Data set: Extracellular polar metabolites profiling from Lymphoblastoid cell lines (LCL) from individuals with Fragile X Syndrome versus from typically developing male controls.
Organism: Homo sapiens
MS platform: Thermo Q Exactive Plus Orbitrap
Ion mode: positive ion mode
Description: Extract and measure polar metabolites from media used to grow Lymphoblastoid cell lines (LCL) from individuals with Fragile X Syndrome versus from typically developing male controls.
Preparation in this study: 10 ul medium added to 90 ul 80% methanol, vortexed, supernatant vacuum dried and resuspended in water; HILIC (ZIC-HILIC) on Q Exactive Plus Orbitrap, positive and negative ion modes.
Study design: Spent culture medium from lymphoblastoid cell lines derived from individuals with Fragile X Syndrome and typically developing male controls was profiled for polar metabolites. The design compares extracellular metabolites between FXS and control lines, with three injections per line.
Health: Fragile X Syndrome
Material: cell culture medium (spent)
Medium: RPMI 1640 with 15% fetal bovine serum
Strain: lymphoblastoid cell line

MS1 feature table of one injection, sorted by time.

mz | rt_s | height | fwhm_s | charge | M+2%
299.010 | 549 | 1.0e5 | 10 | - | -
223.056 | 549 | 9.3e4 | 13 | - | -
222.022 | 549 | 8.9e4 | 13 | - | -
112.051 | 549 | 7.5e4 | 78 | - | -
912.527 | 549 | 7.0e4 | 17 | - | -
192.032 | 549 | 6.6e4 | 20 | - | -
153.066 | 549 | 6.1e4 | 55 | - | -
257.006 | 549 | 5.3e4 | 10 | - | -
137.071 | 549 | 5.2e4 | 28 | - | -
176.055 | 549 | 4.9e4 | 7 | - | -
132.003 | 549 | 4.9e4 | 7 | - | -
299.036 | 549 | 4.1e4 | 7 | - | -
320.082 | 549 | 3.8e4 | 12 | - | -
320.992 | 549 | 3.4e4 | 9 | - | -
195.113 | 549 | 3.3e4 | 12 | - | -
255.046 | 550 | 3.2e5 | 12 | - | -
134.027 | 550 | 1.7e5 | 13 | - | -
162.998 | 550 | 1.6e5 | 10 | - | -
184.980 | 550 | 1.5e5 | 10 | - | -
298.101 | 550 | 1.4e5 | 13 | - | -
108.081 | 550 | 3.7e4 | 33 | - | -
123.092 | 550 | 3.1e4 | 19 | - | -
136.112 | 550 | 3.1e4 | 17 | - | -
160.133 | 550 | 3.0e4 | 15 | - | -
277.028 | 551 | 2.0e5 | 13 | - | -
74.099 | 551 | 9.0e4 | 6 | - | -
250.093 | 551 | 4.1e4 | 28 | - | -
174.149 | 551 | 4.1e4 | 19 | - | -
166.097 | 551 | 3.9e4 | 35 | - | -
157.994 | 551 | 3.8e4 | 16 | - | -
134.071 | 551 | 3.7e4 | 29 | - | -
176.066 | 553 | 7.5e4 | 10 | - | -
117.960 | 553 | 5.9e4 | 31 | - | -
88.079 | 553 | 4.8e4 | 12 | - | -
160.983 | 553 | 4.8e4 | 15 | - | -
198.017 | 553 | 4.3e4 | 16 | - | -
912.662 | 554 | 6.7e4 | 7 | - | -
163.075 | 554 | 5.7e4 | 56 | - | -
122.006 | 554 | 5.1e4 | 22 | - | -
236.073 | 554 | 3.9e4 | 13 | - | -
128.954 | 556 | 3.7e5 | 22 | - | -
144.927 | 556 | 5.9e4 | 23 | - | -
277.150 | 556 | 5.1e4 | 15 | - | -
403.425 | 556 | 5.0e4 | 42 | - | -
245.074 | 556 | 5.0e4 | 10 | - | -
165.068 | 556 | 4.6e4 | 26 | - | -
901.795 | 556 | 4.6e4 | 10 | - | -
320.034 | 556 | 3.9e4 | 19 | - | -
179.118 | 556 | 3.7e4 | 10 | - | -
213.160 | 556 | 3.6e4 | 23 | - | -
247.129 | 556 | 3.1e4 | 9 | - | -
190.992 | 557 | 2.0e5 | 13 | - | -
576.192 | 557 | 8.3e4 | 16 | - | -
191.066 | 557 | 5.0e4 | 6 | - | -
260.053 | 557 | 4.9e4 | 7 | - | -
381.079 | 559 | 9.1e4 | 13 | - | -
212.974 | 559 | 6.5e4 | 10 | - | -
190.118 | 559 | 6.1e4 | 9 | - | -
124.076 | 559 | 5.6e4 | 51 | - | -
170.129 | 559 | 3.8e4 | 19 | - | -
191.139 | 559 | 3.5e4 | 15 | - | -
326.009 | 560 | 9.5e4 | 12 | - | -
300.968 | 560 | 7.6e4 | 10 | - | -
166.064 | 560 | 6.6e4 | 65 | - | -
175.082 | 560 | 5.8e4 | 12 | - | -
149.082 | 560 | 4.7e4 | 20 | - | -
186.196 | 560 | 4.4e4 | 42 | - | -
758.219 | 560 | 4.2e4 | 44 | - | -
180.102 | 560 | 3.9e4 | 31 | - | -
252.048 | 560 | 3.8e4 | 12 | - | -
296.106 | 562 | 2.1e5 | 12 | - | -
306.976 | 562 | 1.9e5 | 15 | - | -
127.123 | 562 | 6.8e4 | 55 | - | -
160.181 | 562 | 6.1e4 | 29 | - | -
519.370 | 562 | 5.3e4 | 120 | - | -
111.068 | 562 | 3.7e4 | 10 | - | -
358.233 | 562 | 3.6e4 | 49 | - | -
296.950 | 563 | 4.0e5 | 12 | - | -
151.983 | 563 | 3.9e5 | 13 | - | -
337.977 | 563 | 3.7e5 | 15 | - | -
339.972 | 563 | 1.9e5 | 12 | - | -
536.974 | 563 | 1.8e5 | 12 | - | -
304.027 | 563 | 1.7e5 | 12 | - | -
242.029 | 563 | 1.4e5 | 12 | - | -
195.025 | 563 | 1.4e5 | 12 | - | -
558.956 | 563 | 1.3e5 | 12 | - | -
525.020 | 563 | 1.1e5 | 10 | - | -
153.999 | 563 | 1.0e5 | 10 | - | -
503.022 | 563 | 9.5e4 | 7 | - | -
279.154 | 563 | 9.5e4 | 7 | - | -
547.002 | 563 | 9.0e4 | 7 | - | -
280.983 | 563 | 9.0e4 | 7 | - | -
580.937 | 563 | 5.0e4 | 9 | - | -
254.956 | 563 | 4.9e4 | 9 | - | -
318.932 | 563 | 4.5e4 | 7 | - | -
74.024 | 563 | 4.2e4 | 7 | - | -
324.217 | 563 | 3.7e4 | 13 | - | -
188.110 | 563 | 3.6e4 | 20 | - | -
133.086 | 563 | 3.6e4 | 27 | - | -
107.071 | 563 | 3.2e4 | 10 | - | -
298.946 | 565 | 1.7e5 | 15 | - | -
252.960 | 565 | 1.2e5 | 10 | - | -
538.970 | 565 | 1.1e5 | 9 | - | -
120.011 | 565 | 1.0e5 | 12 | - | -
250.945 | 565 | 8.7e4 | 15 | - | -
560.951 | 565 | 7.4e4 | 9 | - | -
171.096 | 565 | 5.9e4 | 16 | - | -
338.974 | 565 | 5.6e4 | 9 | - | -
126.091 | 565 | 5.4e4 | 59 | - | -
279.686 | 565 | 4.5e4 | 9 | - | -
161.096 | 565 | 3.7e4 | 27 | - | -
122.027 | 566 | 1.3e5 | 31 | - | -
404.953 | 566 | 6.0e4 | 6 | - | -
122.097 | 566 | 5.6e4 | 64 | - | -
178.086 | 566 | 4.8e4 | 29 | - | -
83.086 | 566 | 4.2e4 | 38 | - | -
185.184 | 567 | 4.7e4 | 31 | - | -
150.027 | 567 | 3.1e4 | 15 | - | -
394.927 | 569 | 1.0e5 | 9 | - | -
416.909 | 569 | 5.6e4 | 9 | - | -
210.196 | 569 | 3.8e4 | 10 | - | -
388.180 | 570 | 6.4e4 | 24 | - | -
396.923 | 570 | 6.0e4 | 10 | - | -
136.112 | 570 | 4.0e4 | 12 | - | -
122.060 | 570 | 3.8e4 | 16 | - | -
109.101 | 570 | 3.8e4 | 20 | - | -
285.200 | 570 | 3.7e4 | 42 | - | -
140.038 | 570 | 3.4e4 | 16 | - | -
262.103 | 572 | 9.1e4 | 10 | - | -
186.008 | 572 | 4.2e4 | 33 | - | -
169.097 | 572 | 4.0e4 | 23 | - | -
107.061 | 572 | 3.9e4 | 45 | - | -
160.097 | 572 | 3.4e4 | 29 | - | -
127.050 | 572 | 3.0e4 | 10 | - | -
259.092 | 573 | 1.0e5 | 9 | - | -
335.931 | 573 | 8.8e4 | 39 | - | -
187.108 | 573 | 4.4e4 | 13 | - | -
709.513 | 573 | 4.4e4 | 45 | - | -
79.022 | 573 | 3.2e4 | 13 | - | -
502.316 | 573 | 2.9e4 | 10 | - | -
912.932 | 575 | 1.2e5 | 10 | - | -
309.127 | 575 | 6.3e4 | 17 | - | -
255.097 | 575 | 5.9e4 | 13 | - | -
601.850 | 575 | 5.7e4 | 17 | - | -
146.117 | 575 | 5.0e4 | 42 | - | -
212.084 | 575 | 4.1e4 | 26 | - | -
198.087 | 575 | 4.1e4 | 10 | - | -
167.118 | 575 | 3.7e4 | 7 | - | -
415.884 | 575 | 3.3e4 | 10 | - | -
195.113 | 575 | 3.2e4 | 19 | - | -
416.860 | 576 | 3.8e5 | 13 | - | -
203.006 | 576 | 2.8e5 | 75 | 1 | -
357.933 | 576 | 1.8e5 | 39 | - | -
336.894 | 576 | 1.7e5 | 17 | - | -
130.123 | 576 | 1.1e5 | 62 | - | -
149.071 | 576 | 3.6e4 | 16 | - | -
506.976 | 576 | 3.5e4 | 14 | - | -
236.957 | 578 | 1.7e5 | 74 | - | -
134.045 | 578 | 1.4e5 | 16 | - | -
237.954 | 578 | 1.1e5 | 22 | - | -
152.070 | 578 | 9.2e4 | 16 | - | -
88.112 | 578 | 5.5e4 | 81 | - | -
498.808 | 578 | 5.3e4 | 17 | - | -
259.956 | 578 | 4.0e4 | 12 | - | -
396.860 | 578 | 2.8e4 | 7 | - | -
126.055 | 579 | 2.5e5 | 17 | - | -
136.062 | 579 | 1.5e5 | 20 | - | -
98.984 | 579 | 1.2e5 | 17 | - | -
294.905 | 579 | 4.7e4 | 22 | - | -
123.092 | 579 | 4.3e4 | 22 | - | -
140.011 | 579 | 4.0e4 | 7 | - | -
335.073 | 580 | 8.5e4 | 12 | - | -
154.086 | 580 | 7.5e4 | 22 | - | -
120.081 | 580 | 5.4e4 | 71 | - | -
238.071 | 580 | 4.8e4 | 12 | - | -
318.202 | 580 | 4.3e4 | 7 | - | -
202.107 | 580 | 3.9e4 | 48 | - | -
460.823 | 582 | 2.4e5 | 20 | - | -
88.078 | 582 | 9.3e4 | 19 | - | -
276.155 | 582 | 9.1e4 | 7 | - | -
293.907 | 582 | 6.5e4 | 64 | - | -
578.775 | 582 | 6.1e4 | 19 | - | -
88.040 | 582 | 5.2e4 | 20 | - | -
414.883 | 583 | 2.1e5 | 24 | - | -
247.140 | 583 | 1.5e5 | 11 | - | -
482.805 | 583 | 9.6e4 | 27 | - | -
483.899 | 583 | 6.2e4 | 17 | - | -
170.081 | 583 | 4.6e4 | 49 | - | -
353.137 | 583 | 4.5e4 | 13 | - | -
140.070 | 583 | 4.0e4 | 44 | - | -
213.160 | 583 | 3.4e4 | 10 | - | -
167.081 | 585 | 9.8e4 | 172 | - | -
168.065 | 585 | 5.5e4 | 55 | - | -
200.201 | 585 | 4.7e4 | 51 | - | -
150.091 | 585 | 4.2e4 | 38 | - | -
186.008 | 585 | 3.4e4 | 7 | - | -
180.102 | 586 | 5.0e4 | 16 | - | -
159.100 | 586 | 4.4e4 | 27 | - | -
117.960 | 586 | 4.2e4 | 20 | - | -
359.930 | 586 | 3.5e4 | 10 | - | -
89.073 | 586 | 3.4e4 | 16 | - | -
133.101 | 586 | 3.3e4 | 13 | - | -
74.098 | 588 | 2.1e5 | 6 | - | -
436.865 | 588 | 1.2e5 | 35 | - | -
223.074 | 588 | 1.0e5 | 14 | - | -
159.157 | 588 | 5.5e4 | 55 | - | -
83.050 | 588 | 4.9e4 | 65 | - | -
392.881 | 589 | 4.3e4 | 20 | - | -
358.875 | 590 | 2.1e5 | 29 | - | -
313.175 | 590 | 5.6e4 | 17 | - | -
456.839 | 590 | 5.3e4 | 33 | - | -
175.119 | 590 | 4.4e4 | 11 | - | -
160.152 | 590 | 3.8e4 | 10 | - | -
380.857 | 592 | 1.7e5 | 32 | - | -
104.088 | 592 | 8.6e4 | 22 | - | -
196.064 | 592 | 7.3e4 | 30 | - | -
110.096 | 592 | 5.1e4 | 14 | - | -
379.915 | 593 | 1.3e5 | 39 | - | -
381.951 | 593 | 8.5e4 | 20 | - | -
99.100 | 593 | 5.5e4 | 106 | - | -
130.162 | 595 | 7.0e4 | 19 | - | -
413.865 | 595 | 6.7e4 | 38 | - | -
183.149 | 595 | 4.3e4 | 81 | - | -
237.196 | 595 | 4.1e4 | 16 | - | -
115.095 | 596 | 7.8e4 | 151 | - | -
171.153 | 596 | 6.1e4 | 14 | - | -
324.216 | 596 | 4.7e4 | 17 | - | -
97.992 | 596 | 4.2e4 | 26 | - | -
284.196 | 598 | 2.9e5 | 138 | - | -
291.118 | 598 | 2.8e5 | 13 | - | -
124.041 | 598 | 1.5e5 | 13 | - | -
402.839 | 598 | 8.6e4 | 13 | - | -
414.863 | 598 | 7.6e4 | 39 | - | -
172.169 | 598 | 5.8e4 | 99 | - | -
205.004 | 598 | 4.4e4 | 46 | - | -
104.114 | 599 | 3.0e5 | 17 | - | -
262.907 | 599 | 3.0e5 | 55 | - | -
228.086 | 599 | 1.5e5 | 12 | - | -
458.847 | 599 | 1.2e5 | 39 | - | -
156.138 | 599 | 9.4e4 | 170 | - | -
88.095 | 599 | 6.3e4 | 30 | - | -
133.079 | 599 | 5.9e4 | 147 | - | -
161.096 | 599 | 5.1e4 | 10 | - | -
213.094 | 599 | 5.0e4 | 75 | - | -
215.094 | 599 | 3.7e4 | 13 | - | -
104.142 | 601 | 3.1e5 | 19 | - | -
382.865 | 601 | 1.3e5 | 49 | - | -
166.086 | 601 | 1.0e5 | 9 | - | -
136.087 | 601 | 1.0e5 | 84 | - | -
240.924 | 601 | 7.5e4 | 40 | - | -
173.128 | 601 | 6.0e4 | 14 | - | -
134.045 | 601 | 6.0e4 | 7 | - | -
172.097 | 601 | 5.7e4 | 22 | - | -
97.056 | 601 | 3.4e4 | 7 | - | -
104.098 | 602 | 2.9e5 | 16 | - | -
104.074 | 602 | 2.0e5 | 7 | - | -
109.064 | 602 | 1.2e5 | 30 | - | -
300.983 | 602 | 1.0e5 | 42 | - | -
105.106 | 602 | 8.7e4 | 17 | - | -
298.092 | 602 | 8.3e4 | 13 | - | -
148.097 | 603 | 9.5e4 | 13 | - | -
334.933 | 603 | 6.9e4 | 42 | - | -
162.076 | 603 | 4.8e4 | 14 | - | -
147.065 | 605 | 5.5e4 | 9 | - | -
158.081 | 605 | 5.1e4 | 13 | - | -
158.922 | 605 | 4.3e4 | 31 | - | -
314.268 | 605 | 3.8e4 | 20 | - | -
136.112 | 605 | 3.1e4 | 10 | - | -
300.891 | 606 | 1.1e5 | 48 | - | -
278.909 | 606 | 9.4e4 | 43 | - | -
267.062 | 606 | 8.3e4 | 15 | - | -
281.938 | 606 | 7.8e4 | 46 | - | -
238.952 | 606 | 7.0e4 | 71 | - | -
315.889 | 606 | 6.4e4 | 41 | - | -
163.112 | 606 | 6.0e4 | 48 | - | -
200.201 | 606 | 4.8e4 | 31 | - | -
480.829 | 606 | 4.7e4 | 38 | - | -
87.044 | 606 | 4.2e4 | 9 | - | -
322.965 | 606 | 4.0e4 | 17 | - | -
213.159 | 606 | 3.9e4 | 90 | - | -
291.129 | 608 | 3.2e5 | 12 | - | -
295.150 | 608 | 3.0e5 | 17 | 1 | -
291.166 | 608 | 7.1e4 | 13 | - | -
163.098 | 608 | 6.3e4 | 41 | - | -
364.065 | 608 | 6.1e4 | 12 | - | -
139.098 | 609 | 7.8e4 | 29 | - | -
183.974 | 609 | 6.7e4 | 56 | - | -
120.102 | 609 | 6.3e4 | 36 | - | -
180.102 | 609 | 3.6e4 | 80 | - | -
152.057 | 609 | 2.8e4 | 9 | - | -
102.055 | 611 | 4.7e4 | 42 | - | -
152.082 | 612 | 4.8e4 | 67 | - | -
244.896 | 612 | 3.5e4 | 13 | - | -
175.119 | 614 | 4.5e4 | 42 | - | -
309.165 | 614 | 4.0e4 | 10 | - | -
428.275 | 615 | 1.1e5 | 172 | - | -
483.014 | 615 | 9.4e4 | 12 | - | -
322.873 | 615 | 7.0e4 | 44 | - | -
266.109 | 615 | 6.5e4 | 26 | - | -
111.075 | 615 | 5.5e4 | 28 | - | -
130.097 | 615 | 5.2e4 | 42 | - | -
285.200 | 615 | 4.9e4 | 57 | - | -
278.880 | 615 | 4.1e4 | 41 | - | -
174.131 | 615 | 3.6e4 | 16 | - | -
427.094 | 616 | 1.0e5 | 16 | - | -
709.513 | 616 | 6.1e4 | 41 | - | -
485.009 | 616 | 5.5e4 | 9 | - | -
146.117 | 616 | 5.2e4 | 35 | - | -
178.086 | 616 | 4.8e4 | 64 | - | -
204.007 | 616 | 3.7e4 | 35 | - | -
170.117 | 616 | 3.7e4 | 17 | - | -
160.152 | 616 | 3.6e4 | 79 | - | -
449.076 | 616 | 3.5e4 | 7 | - | -
137.070 | 618 | 4.1e4 | 101 | - | -
108.056 | 618 | 3.8e4 | 54 | - | -
277.103 | 619 | 1.3e5 | 10 | - | -
233.124 | 619 | 7.1e4 | 12 | - | -
339.264 | 621 | 1.2e5 | 64 | - | -
370.073 | 621 | 9.4e4 | 12 | - | -
179.118 | 621 | 5.6e4 | 48 | - | -
425.992 | 621 | 4.5e4 | 12 | - | -
284.888 | 621 | 4.4e4 | 38 | - | -
123.092 | 621 | 3.2e4 | 12 | - | -
442.146 | 622 | 2.9e5 | 13 | 1 | -
295.093 | 622 | 1.4e5 | 12 | - | -
403.425 | 622 | 7.1e4 | 28 | - | -
487.204 | 622 | 6.6e4 | 15 | - | -
100.040 | 622 | 3.9e4 | 70 | - | -
165.102 | 622 | 3.8e4 | 16 | - | -
464.128 | 624 | 7.4e4 | 13 | - | -
324.216 | 624 | 3.7e4 | 63 | - | -
188.005 | 624 | 2.9e4 | 12 | - | -
86.084 | 624 | 2.8e4 | 17 | - | -
201.984 | 625 | 1.1e5 | 17 | - | -
101.108 | 625 | 6.6e4 | 60 | - | -
108.081 | 625 | 3.8e4 | 57 | - | -
124.938 | 625 | 3.8e4 | 33 | - | -
93.045 | 625 | 3.3e4 | 15 | - | -
112.087 | 627 | 2.8e5 | 54 | - | -
245.947 | 627 | 5.0e4 | 10 | - | -
110.097 | 627 | 3.7e4 | 70 | - | -
158.081 | 627 | 3.4e4 | 34 | - | -
180.138 | 627 | 3.4e4 | 73 | - | -
337.870 | 627 | 3.2e4 | 12 | - | -
84.081 | 628 | 3.0e5 | 29 | - | -
134.117 | 628 | 8.7e4 | 74 | - | -
137.082 | 628 | 4.4e4 | 55 | - | -
258.938 | 628 | 4.3e4 | 38 | - | -
133.134 | 628 | 3.6e4 | 19 | - | -
188.107 | 628 | 2.8e4 | 16 | - | -
908.126 | 628 | 2.8e4 | 10 | - | -
130.123 | 630 | 1.7e5 | 28 | - | -
129.139 | 630 | 1.1e5 | 15 | - | -
89.108 | 630 | 4.1e4 | 23 | - | -
113.103 | 630 | 3.5e4 | 48 | - | -
210.196 | 630 | 3.4e4 | 50 | - | -
117.139 | 630 | 3.3e4 | 25 | - | -
130.032 | 630 | 3.1e4 | 15 | - | -
75.103 | 630 | 3.1e4 | 12 | - | -
174.112 | 630 | 2.9e4 | 20 | - | -
164.930 | 631 | 2.8e5 | 44 | - | -
201.972 | 631 | 9.6e4 | 36 | - | -
119.090 | 631 | 4.3e4 | 61 | - | -
71.069 | 631 | 4.0e4 | 25 | - | -
166.097 | 631 | 3.9e4 | 137 | - | -
113.112 | 631 | 3.3e4 | 36 | - | -
124.112 | 633 | 6.6e4 | 64 | - | -
198.017 | 633 | 6.3e4 | 65 | - | -
689.209 | 633 | 4.2e4 | 13 | - | -
502.315 | 633 | 4.1e4 | 13 | - | -
153.066 | 633 | 3.3e4 | 38 | - | -
128.954 | 634 | 2.4e5 | 26 | - | -
124.041 | 634 | 1.5e5 | 20 | - | -
186.912 | 634 | 5.6e4 | 29 | - | -
144.927 | 634 | 4.5e4 | 23 | - | -
212.212 | 634 | 3.8e4 | 80 | - | -
123.092 | 634 | 3.4e4 | 7 | - | -
304.161 | 635 | 2.1e5 | 13 | - | -
220.925 | 635 | 7.7e4 | 36 | - | -
146.092 | 635 | 4.3e4 | 47 | - | -
155.047 | 635 | 3.2e4 | 38 | - | -
123.055 | 637 | 2.4e5 | 201 | - | -
303.920 | 637 | 5.9e4 | 38 | - | -
147.113 | 637 | 5.8e4 | 16 | - | -
122.006 | 637 | 4.5e4 | 23 | - | -
163.123 | 637 | 3.3e4 | 18 | - | -
164.092 | 637 | 3.3e4 | 10 | - | -
201.160 | 637 | 2.7e4 | 22 | - | -
204.147 | 638 | 1.7e5 | 15 | - | -
710.219 | 638 | 8.5e4 | 16 | - | -
247.140 | 638 | 7.6e4 | 19 | - | -
223.954 | 638 | 7.4e4 | 26 | - | -
172.108 | 638 | 7.2e4 | 18 | - | -
188.110 | 638 | 3.9e4 | 79 | - | -
313.175 | 638 | 3.2e4 | 44 | - | -
168.102 | 638 | 2.8e4 | 13 | - | -
158.129 | 640 | 2.2e5 | 16 | - | -
710.076 | 640 | 8.5e4 | 15 | - | -
215.157 | 640 | 3.9e4 | 48 | - | -
164.107 | 640 | 3.4e4 | 12 | - | -
